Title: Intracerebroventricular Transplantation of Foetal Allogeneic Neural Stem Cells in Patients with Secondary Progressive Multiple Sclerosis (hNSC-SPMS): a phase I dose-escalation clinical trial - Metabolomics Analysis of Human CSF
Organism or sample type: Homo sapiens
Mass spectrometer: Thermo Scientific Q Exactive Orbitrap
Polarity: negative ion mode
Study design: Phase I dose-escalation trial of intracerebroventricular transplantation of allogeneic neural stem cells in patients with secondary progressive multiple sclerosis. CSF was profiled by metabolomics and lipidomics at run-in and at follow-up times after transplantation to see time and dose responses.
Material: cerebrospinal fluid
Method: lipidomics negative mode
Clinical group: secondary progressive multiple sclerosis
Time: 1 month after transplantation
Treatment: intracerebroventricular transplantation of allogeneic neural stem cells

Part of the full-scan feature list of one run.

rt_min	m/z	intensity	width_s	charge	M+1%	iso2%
4.49	179.056	8.0e3	6	-	-	-
4.49	438.177	1.5e4	32	-	-	-
4.49	194.093	9.6e3	8	-	-	-
4.49	449.062	7.3e3	5	-	-	-
4.50	263.950	3.7e4	30	-	-	-
4.50	209.085	1.4e4	65	-	-	-
4.51	305.216	2.3e4	31	-	-	-
4.51	519.297	1.4e4	61	-	-	-
4.51	704.599	1.1e4	10	-	-	-
4.51	669.121	9.5e3	3	-	-	-
4.51	254.221	9.0e3	13	-	-	-
4.51	207.088	8.9e3	24	-	-	-
4.51	200.129	8.4e3	7	-	-	-
4.51	339.327	8.3e3	4	-	-	-
4.51	160.097	7.6e3	6	-	-	-
4.51	375.182	6.9e4	63	-	-	-
4.51	455.166	1.7e4	28	-	-	-
4.51	574.110	1.1e4	7	-	-	-
4.51	145.086	1.0e4	19	-	-	-
4.51	200.904	8.3e3	8	-	-	-
4.51	438.829	7.8e3	7	-	-	-
4.52	571.112	2.8e4	30	-	-	-
4.52	277.067	9.3e3	11	-	-	-
4.53	479.256	1.2e4	19	-	-	-
4.53	429.124	1.1e4	11	-	-	-
4.53	243.054	9.7e3	9	-	-	-
4.53	173.989	8.0e3	9	-	-	-
4.54	291.200	7.0e4	63	-	-	-
4.54	265.148	5.9e4	64	-	-	-
4.54	339.200	5.6e4	66	1	22	-
4.54	273.979	3.8e4	59	-	-	-
4.54	215.093	8.1e3	8	-	-	-
4.54	198.124	7.7e3	5	-	-	-
4.54	453.169	3.7e4	62	-	-	-
4.54	205.090	1.7e4	41	-	-	-
4.54	478.217	1.1e4	22	-	-	-
4.54	222.679	1.1e4	6	-	-	-
4.54	551.033	1.0e4	11	-	-	-
4.54	126.055	9.5e3	23	-	-	-
4.54	182.118	7.7e3	4	-	-	-
4.54	330.292	7.2e3	4	-	-	-
4.55	572.113	1.5e4	30	-	-	-
4.55	463.198	1.2e4	37	-	-	-
4.55	579.358	1.1e4	10	-	-	-
4.55	390.295	1.0e4	3	-	-	-
4.55	548.425	9.5e3	30	-	-	-
4.55	236.096	8.2e3	5	-	-	-
4.55	226.108	8.0e3	4	-	-	-
4.55	150.001	6.6e3	4	-	-	-
4.56	311.169	1.1e5	67	1	20	-
4.56	325.185	9.6e4	67	-	-	-
4.56	437.209	3.1e4	29	-	-	-
4.56	293.180	2.4e4	65	-	-	-
4.56	414.159	1.8e4	30	-	-	-
4.56	667.142	8.6e3	10	-	-	-
4.56	743.195	8.4e3	8	-	-	-
4.56	285.208	7.7e3	3	-	-	-
4.56	197.154	7.6e3	6	-	-	-
4.56	387.027	3.0e4	38	-	-	-
4.56	761.391	1.8e4	30	-	-	-
4.56	567.297	1.8e4	42	-	-	-
4.56	469.030	1.6e4	33	-	-	-
4.56	285.271	1.3e4	75	-	-	-
4.56	391.192	8.7e3	4	-	-	-
4.56	315.006	8.4e3	4	-	-	-
4.56	669.121	8.4e3	5	-	-	-
4.56	128.034	8.3e3	4	-	-	-
4.57	224.032	7.5e4	19	-	-	-
4.57	463.234	5.5e4	63	1	32	-
4.57	447.135	2.7e4	60	-	-	-
4.57	567.007	1.1e4	26	-	-	-
4.57	285.114	9.4e3	12	-	-	-
4.57	657.159	7.9e3	5	-	-	-
4.58	126.904	3.6e4	71	-	-	-
4.58	207.139	9.9e3	18	-	-	-
4.58	267.233	9.2e3	2	-	-	-
4.59	357.142	1.7e4	42	-	-	-
4.59	219.845	1.5e4	28	-	-	-
4.59	485.004	1.3e4	19	-	-	-
4.59	266.152	1.2e4	24	-	-	-
4.59	215.129	9.1e3	5	-	-	-
4.59	449.295	8.8e3	3	-	-	-
4.59	167.019	8.4e3	9	-	-	-
4.59	321.211	7.5e3	3	-	-	-
4.59	309.175	1.5e4	60	-	-	-
4.59	131.070	7.0e3	8	-	-	-
4.60	719.344	1.7e4	34	1	47	-
4.60	527.256	1.2e4	51	-	-	-
4.60	473.219	1.1e4	14	-	-	-
4.60	385.173	1.1e4	20	-	-	-
4.60	702.337	9.6e3	16	-	-	-
4.60	339.327	8.5e3	4	-	-	-
4.60	323.221	8.1e3	2	-	-	-
4.61	278.188	2.0e4	56	-	-	-
4.61	432.125	1.0e4	16	-	-	-
4.61	721.148	8.8e3	4	-	-	-
4.61	286.000	8.6e3	14	-	-	-
4.61	270.208	8.2e3	7	-	-	-
4.61	207.087	7.8e3	5	-	-	-
4.61	299.259	1.9e4	40	-	-	-
4.61	290.969	1.4e4	27	-	-	-
4.61	659.323	1.1e4	7	-	-	-
4.61	210.066	8.7e3	8	-	-	-
4.61	156.017	8.0e3	5	-	-	-
4.61	215.165	7.7e3	6	-	-	-
4.62	196.842	1.1e4	30	-	-	-
4.62	183.037	1.0e4	34	-	-	-
4.62	253.076	1.0e4	10	-	-	-
4.62	298.157	8.6e3	3	-	-	-
4.62	166.098	8.1e3	3	-	-	-
4.63	242.176	6.4e4	79	-	-	-
4.63	455.202	1.6e4	30	-	-	-
4.63	154.933	1.2e4	28	-	-	-
4.63	221.842	1.0e4	11	-	-	-
4.63	142.086	7.2e3	5	-	-	-
4.63	226.108	6.7e3	5	-	-	-
4.64	202.029	1.8e4	5	-	-	-
4.64	503.202	1.4e4	25	-	-	-
4.64	231.143	9.1e3	9	-	-	-
4.64	478.294	9.0e3	3	-	-	-
4.64	265.947	1.4e4	32	-	-	-
4.64	243.197	1.2e4	24	-	-	-
4.64	585.286	9.6e3	3	-	-	-
4.64	243.135	9.4e3	5	-	-	-
4.64	403.177	8.7e3	6	-	-	-
4.64	449.062	8.6e3	5	-	-	-
4.65	371.157	1.3e4	60	-	-	-
4.65	182.118	8.2e3	2	-	-	-
4.65	298.247	7.9e3	3	-	-	-
4.65	128.034	7.6e3	10	-	-	-
4.65	221.049	7.5e3	6	-	-	-
4.65	146.081	6.8e3	7	-	-	-
4.66	183.930	1.9e4	51	-	-	-
4.66	197.807	1.5e4	42	-	-	-
4.66	282.252	1.4e4	65	-	-	-
4.66	250.145	1.1e4	32	-	-	-
4.66	213.113	8.8e3	6	-	-	-
4.66	175.968	7.4e3	4	-	-	-
4.66	225.926	2.8e4	59	-	-	-
4.66	257.819	1.6e4	27	-	-	-
4.66	236.985	1.3e4	30	-	-	-
4.66	202.108	1.1e4	22	-	-	-
4.66	195.811	1.1e4	16	-	-	-
4.66	198.124	8.2e3	9	-	-	-
4.66	582.141	7.0e3	4	-	-	-
4.66	186.924	7.0e3	3	-	-	-
4.67	173.885	9.8e3	7	-	-	-
4.67	215.051	9.8e3	4	-	-	-
4.68	171.888	1.5e4	31	-	-	-
4.68	243.160	8.7e3	4	-	-	-
4.69	181.952	1.6e4	27	-	-	-
4.69	359.150	1.3e4	44	-	-	-
4.69	497.168	1.3e4	26	-	-	-
4.69	179.955	2.9e4	30	-	-	-
4.69	243.900	1.2e4	10	-	-	-
4.69	178.942	1.1e4	6	-	-	-
4.69	211.170	9.8e3	5	-	-	-
4.69	177.017	9.3e3	4	-	-	-
4.69	195.933	9.0e3	9	-	-	-
4.69	220.996	8.3e3	2	-	-	-
4.69	299.051	7.3e3	2	-	-	-
4.70	162.965	3.0e4	29	-	-	-
4.70	189.984	3.0e4	31	-	-	-
4.70	188.971	2.6e4	3	-	-	-
4.70	192.958	2.5e4	28	-	-	-
4.70	164.962	1.6e4	6	-	-	-
4.70	359.015	1.5e4	2	-	-	-
4.70	192.077	7.5e3	6	-	-	-
4.71	172.994	7.6e4	4	1	12	20
4.71	189.007	5.3e4	4	-	-	-
4.71	176.980	5.2e4	28	-	-	-
4.71	204.000	4.0e4	5	-	-	-
4.71	343.038	3.8e4	3	-	-	-
4.71	329.022	3.6e4	4	-	-	-
4.71	159.014	3.5e4	4	-	-	-
4.71	178.978	2.6e4	10	-	-	-
4.71	315.007	2.3e4	3	-	-	-
4.71	219.977	1.9e4	4	-	-	-
4.71	223.377	1.8e4	13	-	-	-
4.71	345.000	1.8e4	3	-	-	-
4.71	330.984	1.6e4	2	-	-	-
4.71	364.989	1.5e4	2	-	-	-
4.71	279.076	1.3e4	2	-	-	-
4.71	171.014	1.2e4	3	-	-	-
4.71	224.974	1.2e4	2	-	-	-
4.71	208.961	1.1e4	2	-	-	-
4.71	205.962	1.0e4	4	-	-	-
4.71	211.883	9.8e3	3	-	-	-
4.71	231.143	8.5e3	10	-	-	-
4.71	140.082	8.0e3	4	-	-	-
4.71	243.054	7.0e3	7	-	-	-
4.72	222.977	6.9e4	3	-	-	-
4.72	217.039	5.6e4	4	-	-	-
4.72	188.010	4.0e4	4	-	-	-
4.72	254.998	2.8e4	3	-	-	-
4.72	238.990	2.6e4	4	-	-	-
4.72	243.953	2.4e4	30	-	-	-
4.72	157.035	2.2e4	3	-	-	-
4.72	237.029	2.2e4	3	-	-	-
4.72	194.981	1.9e4	3	-	-	-
